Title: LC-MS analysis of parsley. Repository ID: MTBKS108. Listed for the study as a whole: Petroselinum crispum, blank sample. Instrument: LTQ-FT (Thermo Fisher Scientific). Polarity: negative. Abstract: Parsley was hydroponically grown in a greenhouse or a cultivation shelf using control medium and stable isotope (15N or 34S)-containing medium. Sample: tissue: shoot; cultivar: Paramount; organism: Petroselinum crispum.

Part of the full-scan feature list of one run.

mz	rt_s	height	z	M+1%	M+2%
483.1357	1916	2.2e4	-	-	-
795.3294	1919	2.3e4	1	41	20
381.1322	1919	2.1e4	1	21	30
451.1821	1921	4.6e4	1	22	-
408.1511	1921	3.3e4	1	16	-
705.2608	1924	1.2e5	1	29	6
683.2765	1924	2.2e4	1	23	17
405.1037	1926	1.1e5	1	16	-
359.0983	1928	6.9e4	1	14	-
569.2088	1931	3.2e4	1	24	-
405.1401	1935	3.6e4	-	-	-
393.1765	1937	9.9e4	1	17	2
457.1925	1946	1.1e5	1	16	-
469.1925	1949	9.8e4	1	18	-
405.1402	1951	5.9e4	1	21	-
411.1271	1951	4.1e4	1	20	-
325.1502	1951	2.2e4	1	15	-
719.2982	1956	2.6e4	1	28	-
667.2458	1958	7.3e4	1	29	-
370.0992	1958	4.0e4	-	-	-
777.3040	1958	3.3e4	1	34	-
809.2367	1958	2.5e4	1	43	-
593.2095	1958	2.3e4	1	20	-
587.2564	1958	2.2e4	-	-	-
729.2831	1961	4.6e4	1	36	-
367.1611	1961	2.5e4	-	-	-
309.1192	1963	1.1e5	1	11	-
413.1666	1963	1.0e5	1	16	-
719.2386	1963	8.6e4	1	25	-
653.2667	1963	6.6e4	1	30	-
653.1706	1963	4.9e4	-	-	-
987.3223	1963	4.0e4	1	44	11
831.3157	1963	3.1e4	1	42	-
787.2893	1963	2.4e4	1	39	-
615.1865	1963	2.1e4	-	-	-
615.2314	1963	2.1e4	1	35	-
787.3253	1965	1.2e5	1	30	8
353.1092	1965	8.3e4	1	10	-
727.2674	1965	7.6e4	1	31	-
479.1773	1965	4.9e4	1	18	-
757.2781	1965	4.1e4	1	32	-
668.1266	1965	2.8e4	-	-	-
465.1616	1965	2.8e4	1	20	-
441.1253	1965	2.6e4	-	-	-
637.1972	1965	2.5e4	1	21	-
977.2466	1965	2.1e4	1	32	-
639.1726	1965	2.1e4	1	23	-
671.2775	1967	2.3e4	1	25	-
525.2194	1970	1.1e5	1	20	-
725.2153	1970	2.3e4	1	34	-
487.1672	1972	2.3e4	1	23	-
393.1769	1974	8.7e4	1	18	-
809.2847	1976	3.6e4	1	32	-
953.3740	1978	2.1e4	1	49	-
607.2246	1981	1.1e5	1	32	7
467.0507	1981	3.0e4	-	-	-
615.2003	1981	2.7e4	-	-	-
669.2620	1983	3.3e4	1	29	-
621.2044	1983	3.0e4	1	23	-
789.3411	1985	4.7e4	1	30	10
623.1834	1985	4.6e4	1	27	-
709.2935	1985	2.6e4	1	37	-
629.2304	1985	2.3e4	1	31	-
753.2467	1988	4.5e4	1	31	-
631.2824	1988	4.1e4	1	34	-
637.2717	1988	4.0e4	1	20	-
315.0721	1990	6.3e4	1	12	-
375.1662	1990	2.7e4	1	20	-
747.2356	1992	3.6e4	1	37	-
494.1516	1995	4.0e4	1	17	-
565.1777	1995	3.9e4	1	21	-
855.3146	1995	3.4e4	1	36	14
557.1723	1995	3.4e4	1	25	-
863.3192	1995	3.2e4	1	44	-
909.3254	1995	2.2e4	1	42	-
369.1767	1995	2.1e4	1	18	-
639.1964	1997	8.2e4	1	25	-
769.2768	1997	6.6e4	1	43	8
877.2978	1997	4.4e4	1	40	-
515.2346	1999	3.7e4	1	30	-
513.2189	1999	2.2e4	1	27	-
881.3288	2002	9.9e4	1	40	9
749.2872	2002	2.2e4	1	45	-
787.2879	2004	2.6e4	1	26	-
657.2063	2006	5.5e4	1	26	-
541.2503	2009	2.7e4	1	30	-
407.1559	2011	2.7e4	1	17	-
323.1346	2011	2.7e4	1	16	-
395.1922	2013	3.7e4	1	17	-
425.1663	2016	1.2e5	1	14	-
829.3345	2016	4.5e4	1	36	-
389.1090	2016	2.2e4	1	16	-
405.1766	2018	8.2e4	1	20	-
451.1821	2018	4.2e4	1	22	-
837.2669	2018	4.1e4	1	39	15
765.2458	2018	3.0e4	1	40	-
583.1880	2018	2.5e4	1	29	-
387.0931	2018	2.2e4	-	-	-
785.3087	2018	2.2e4	1	31	-
931.4024	2020	6.8e4	1	45	16
1061.3372	2022	5.9e4	1	51	16
481.2292	2022	2.7e4	1	22	-
414.1041	2026	8.1e4	1	18	-
613.1674	2026	4.6e4	-	-	-
927.3716	2028	5.5e4	1	41	-
653.1755	2028	4.9e4	1	31	-
860.2468	2028	2.1e4	-	-	-
575.2019	2028	2.1e4	-	-	-
973.3774	2031	5.3e4	1	48	16
335.1347	2031	3.6e4	1	16	-
579.1569	2031	3.3e4	1	29	-
895.4027	2031	2.5e4	1	57	-
985.3411	2031	2.2e4	-	-	-
781.2778	2033	6.1e4	1	38	-
833.2363	2033	3.4e4	1	38	-
929.3146	2033	3.3e4	1	51	-
857.2939	2033	2.8e4	1	43	-
653.1393	2033	2.6e4	1	26	-
703.3035	2035	6.1e4	1	27	-
529.1776	2035	4.8e4	1	19	-
457.1563	2035	4.1e4	1	26	-
437.2028	2037	2.4e4	-	-	-
285.0616	2040	5.6e4	1	12	-
611.1470	2040	3.7e4	-	-	-
471.2085	2040	2.9e4	-	-	-
614.1945	2040	2.9e4	-	-	-
475.1458	2040	2.6e4	-	-	-
690.9634	2040	2.5e4	-	-	-
1131.3074	2040	2.1e4	-	-	-
519.1358	2042	1.1e5	1	26	-
755.2619	2042	9.9e4	1	38	10
965.2790	2042	6.8e4	1	53	20
477.1616	2042	3.3e4	-	-	-
811.3606	2042	3.2e4	1	59	-
435.1873	2042	2.8e4	-	-	-
731.2044	2044	7.4e4	1	37	-
539.1983	2044	5.3e4	1	26	-
457.1352	2044	5.0e4	-	-	-
443.1924	2044	2.7e4	-	-	-
523.1673	2044	2.5e4	-	-	-
825.3035	2046	3.7e4	1	35	-
923.3044	2046	3.0e4	-	-	-
614.2055	2046	2.8e4	-	-	-
907.3098	2046	2.7e4	1	44	-
1381.9032	2046	2.3e4	-	-	-
839.1742	2046	2.1e4	-	-	-
893.2826	2048	8.2e4	1	22	-
769.2775	2048	4.9e4	1	30	-
253.0930	2048	4.2e4	-	-	-
863.2832	2048	4.1e4	1	44	-
897.2649	2048	2.2e4	1	38	-
614.1851	2050	3.2e4	-	-	-
691.3030	2050	2.8e4	1	25	-
552.7675	2050	2.7e4	-	-	-
789.6689	2050	2.1e4	-	-	-
481.1929	2053	1.1e5	1	23	-
570.2407	2053	3.4e4	1	53	-
735.3186	2053	2.5e4	-	-	-
689.2876	2053	2.5e4	1	33	-
501.1828	2055	1.1e5	1	24	-
871.3448	2055	5.8e4	-	-	-
849.3613	2055	5.8e4	1	36	-
614.1721	2055	3.7e4	-	-	-
690.9412	2055	3.4e4	-	-	-
235.1189	2055	2.7e4	-	-	-
673.2270	2055	2.7e4	-	-	-
749.3088	2055	2.5e4	1	32	-
395.1923	2055	2.2e4	-	-	-
403.1378	2056	8.1e4	1	20	40
606.2406	2056	5.6e4	1	30	-
515.2347	2056	4.3e4	1	40	-
697.2559	2056	3.9e4	1	34	-
1127.6497	2056	3.0e4	-	-	-
745.3141	2056	2.8e4	1	35	-
788.2411	2056	2.6e4	-	-	-
801.3405	2056	2.5e4	1	42	-
485.1878	2056	2.1e4	-	-	-
565.2503	2059	6.5e4	1	23	-
497.1279	2059	2.9e4	1	24	-
761.3451	2059	2.5e4	-	-	-
235.1183	2059	2.3e4	-	-	-
771.3059	2059	2.3e4	-	-	-
717.2823	2059	2.2e4	-	-	-
455.1770	2059	2.1e4	-	-	-
731.2612	2061	5.6e4	-	-	-
507.1720	2061	3.5e4	1	25	-
675.3081	2061	2.7e4	1	40	-
872.3482	2061	2.4e4	1	43	-
417.1403	2063	5.4e4	1	22	-
663.2141	2063	4.7e4	-	-	-
463.1458	2063	4.0e4	1	29	23
623.1620	2063	2.3e4	-	-	-
281.1241	2066	7.3e4	1	13	-
503.1774	2066	4.1e4	1	23	-
449.2030	2067	2.7e4	-	-	-
391.1246	2067	2.4e4	-	-	-
717.2244	2069	3.5e4	1	33	-
535.2032	2069	3.0e4	-	-	-
329.0879	2069	2.2e4	-	-	-
539.2346	2072	1.0e5	1	22	-
585.1462	2072	5.1e4	1	27	-
725.2145	2074	4.3e4	1	33	-
793.3139	2074	3.9e4	1	37	-
715.2453	2074	2.6e4	1	27	-
647.2556	2076	9.7e4	1	32	-
527.2348	2076	5.7e4	1	26	-
691.3026	2076	5.6e4	1	28	-
781.3133	2076	2.9e4	1	45	-
979.2950	2076	2.7e4	1	47	-
645.2401	2076	2.2e4	1	40	-
723.2347	2078	2.6e4	1	31	-
345.0826	2078	2.5e4	-	-	-
607.2245	2078	2.3e4	1	33	-
433.2079	2080	6.2e4	-	-	-
671.3133	2080	2.8e4	1	43	-
641.1725	2080	2.3e4	1	41	-
631.2456	2082	6.3e4	1	29	-
625.2250	2082	3.2e4	-	-	-
405.0499	2082	3.2e4	-	-	-
469.1563	2082	3.0e4	-	-	-
593.2089	2082	2.6e4	-	-	-
585.1826	2084	9.4e4	1	29	-
509.2242	2084	2.9e4	1	24	-
609.2401	2086	7.8e4	1	29	-
285.0979	2086	4.0e4	1	18	-
331.1034	2086	4.0e4	1	12	-
749.3452	2091	4.0e4	1	37	-
761.3085	2091	3.2e4	1	31	30
855.2782	2091	2.2e4	1	50	-
711.3444	2093	1.1e5	1	34	-
471.2083	2093	5.8e4	1	21	-
725.2872	2093	4.3e4	1	40	-
737.2508	2095	3.7e4	1	33	-
749.3089	2095	2.7e4	1	40	-
817.2408	2097	3.6e4	1	32	-
725.2509	2097	3.5e4	1	30	-
687.2135	2097	3.5e4	1	28	-
711.2718	2097	2.5e4	1	28	-
735.2713	2097	2.1e4	1	43	-
541.2139	2100	2.1e4	1	31	-
437.1664	2101	1.1e5	1	22	-
609.1461	2101	1.0e5	1	31	6
665.2296	2101	4.2e4	1	27	-
569.2088	2101	3.6e4	1	29	-
481.1928	2104	6.4e4	1	20	-
519.1353	2104	2.3e4	1	28	-
935.2676	2104	2.3e4	-	-	-
343.1034	2106	2.2e4	-	-	-
561.1460	2108	9.3e4	1	27	-
843.2776	2108	3.7e4	1	35	-
935.2310	2108	3.0e4	1	46	-
515.2344	2108	2.8e4	-	-	-
805.2408	2110	2.4e4	1	53	-
901.3194	2110	2.3e4	1	39	-
539.1980	2112	5.8e4	1	23	-
517.1562	2112	4.9e4	1	21	-
477.1614	2112	3.5e4	1	24	-
525.2190	2112	2.9e4	-	-	-
563.1616	2114	7.5e4	1	27	-
387.1295	2116	3.3e4	1	16	-
813.3028	2116	2.7e4	1	47	-
427.1820	2118	2.8e4	1	22	-
871.3451	2118	2.7e4	1	38	-
495.1719	2118	2.5e4	1	24	-
511.1458	2120	6.1e4	1	24	-
681.2607	2120	3.5e4	1	32	-
409.1715	2122	2.4e4	-	-	-
438.1340	2122	2.3e4	-	-	-
285.0615	2124	3.3e4	1	23	-
455.0972	2127	5.9e4	1	14	-
659.2765	2127	4.6e4	1	30	-
380.1642	2127	2.9e4	-	-	-
569.2453	2127	2.1e4	-	-	-
587.2557	2129	5.3e4	1	21	-
485.1877	2129	5.3e4	1	23	-
805.3345	2129	4.5e4	1	38	-
811.3240	2131	2.4e4	1	37	-
749.3082	2131	2.4e4	1	45	-
835.3452	2133	1.0e5	1	35	9
442.1566	2133	4.5e4	-	-	-
777.3396	2133	2.8e4	1	30	-
513.1825	2133	2.2e4	1	25	-
415.1376	2133	2.1e4	-	-	-
461.1664	2136	7.4e4	1	22	-
761.3083	2136	7.0e4	1	33	-
393.1766	2136	4.3e4	1	21	-
475.1458	2136	2.5e4	-	-	-
523.2034	2138	7.2e4	1	25	-
457.1926	2140	9.3e4	1	17	-
711.1413	2140	3.1e4	1	31	-
515.2344	2144	7.1e4	1	24	-
865.3561	2146	3.4e4	1	32	-
521.1877	2146	2.5e4	-	-	-
893.3144	2146	2.1e4	-	-	-
737.2872	2146	2.1e4	1	25	-
967.4611	2149	6.3e4	1	47	-
795.3299	2149	3.1e4	1	49	-
809.3445	2151	1.2e5	1	37	13
707.2408	2151	1.0e5	1	33	-
353.1453	2151	5.8e4	1	16	-
915.2786	2151	2.7e4	1	39	-
633.2405	2153	3.0e4	-	-	-
509.2241	2153	2.7e4	-	-	-
388.0887	2153	2.4e4	-	-	-
757.2566	2155	2.9e4	1	39	-
614.1777	2155	2.5e4	-	-	-
831.2924	2157	2.6e4	1	44	-
603.2231	2157	2.2e4	-	-	-
759.2728	2157	2.2e4	-	-	-
833.3088	2160	6.6e4	1	45	-
671.2558	2160	4.3e4	1	39	-
991.4252	2160	2.9e4	1	59	-
343.0526	2160	2.1e4	-	-	-
943.4031	2162	9.6e4	1	49	-
909.3831	2162	8.9e4	1	36	11
812.3170	2162	3.0e4	-	-	-
883.3093	2162	2.8e4	1	47	-
459.1875	2162	2.4e4	-	-	-
837.3040	2164	2.1e4	1	47	-
805.3352	2166	5.7e4	1	45	-
485.2164	2166	2.5e4	-	-	-
845.2727	2166	2.3e4	1	51	-
433.1352	2168	8.1e4	1	39	-
630.1701	2168	3.6e4	2	65	-
685.1985	2168	3.5e4	1	39	-
689.1488	2168	2.6e4	-	-	-
763.3036	2168	2.5e4	-	-	-
769.2566	2170	1.1e5	1	36	-
563.2347	2170	3.5e4	-	-	-
823.2518	2172	9.5e4	1	34	-
655.1514	2172	8.2e4	1	30	-
927.3723	2172	6.6e4	1	40	-
777.3400	2172	6.2e4	1	37	-
489.1614	2172	3.4e4	1	23	-
483.1995	2172	2.6e4	-	-	-
713.3027	2174	7.1e4	1	33	-
453.1613	2174	5.2e4	1	21	-
995.3081	2174	2.2e4	-	-	-
387.1297	2177	8.4e4	1	19	-
885.2878	2177	5.4e4	1	34	-
871.4179	2177	4.9e4	1	38	-
617.2301	2177	3.1e4	-	-	-
690.9497	2177	2.3e4	-	-	-
981.4035	2178	6.3e4	1	39	14
293.1241	2178	4.3e4	1	15	-
681.2613	2178	3.1e4	-	-	-
969.3944	2180	3.5e4	1	55	14
811.2775	2182	2.7e4	1	39	-
815.2040	2184	4.8e4	1	48	-
391.1610	2186	4.5e4	-	-	-
517.1201	2188	3.3e4	-	-	-
1123.3739	2188	2.5e4	1	60	-
971.3633	2188	2.1e4	1	44	-
983.3376	2190	3.5e4	1	49	-
917.3416	2190	3.3e4	1	38	-
983.3736	2190	2.7e4	1	55	-
929.3514	2190	2.7e4	1	47	28
1137.3190	2190	2.6e4	1	49	-
1125.3434	2192	6.4e4	1	51	22
1137.3544	2192	3.8e4	1	54	20
361.1503	2192	2.7e4	-	-	-
947.3881	2192	2.5e4	1	41	-
397.2078	2194	5.3e4	1	15	-
533.1512	2194	4.4e4	1	30	-
539.2345	2194	3.7e4	1	29	-
605.1725	2194	3.2e4	1	38	-
759.3081	2194	3.1e4	1	35	-
527.2348	2194	2.9e4	1	21	-
425.1664	2196	1.1e5	1	18	-
563.1618	2196	8.8e4	1	20	-
1279.3237	2196	6.3e4	1	66	27
525.2192	2196	6.2e4	1	29	-
1071.3219	2198	6.5e4	1	56	29
1147.3756	2198	4.0e4	1	45	19
433.1715	2198	3.9e4	1	28	-
811.3242	2198	2.3e4	1	31	-
607.2611	2198	2.3e4	1	28	-
993.2531	2200	6.4e4	1	49	17
578.1810	2200	3.5e4	-	-	-
857.1998	2200	2.6e4	1	54	-
1233.3183	2202	6.6e4	1	58	24
543.1933	2202	2.3e4	1	33	-
433.1716	2204	3.8e4	-	-	-
541.2140	2204	2.8e4	-	-	-
733.2558	2204	2.6e4	1	40	-
731.2606	2204	2.3e4	1	38	-
963.3360	2204	2.1e4	1	57	-
893.3665	2206	5.8e4	1	40	-
785.2512	2206	5.4e4	1	33	-
771.1988	2206	5.2e4	1	37	10
377.1817	2206	2.7e4	-	-	-
863.3197	2206	2.5e4	1	37	-
531.1720	2208	1.0e5	1	25	-
1025.3150	2208	4.8e4	1	45	-
351.1660	2208	4.2e4	1	16	-
885.2669	2208	3.1e4	1	47	16
609.2037	2208	2.5e4	-	-	-
1125.3316	2210	3.5e4	-	-	-
769.2197	2210	2.4e4	1	31	-
993.3830	2210	2.4e4	1	40	-
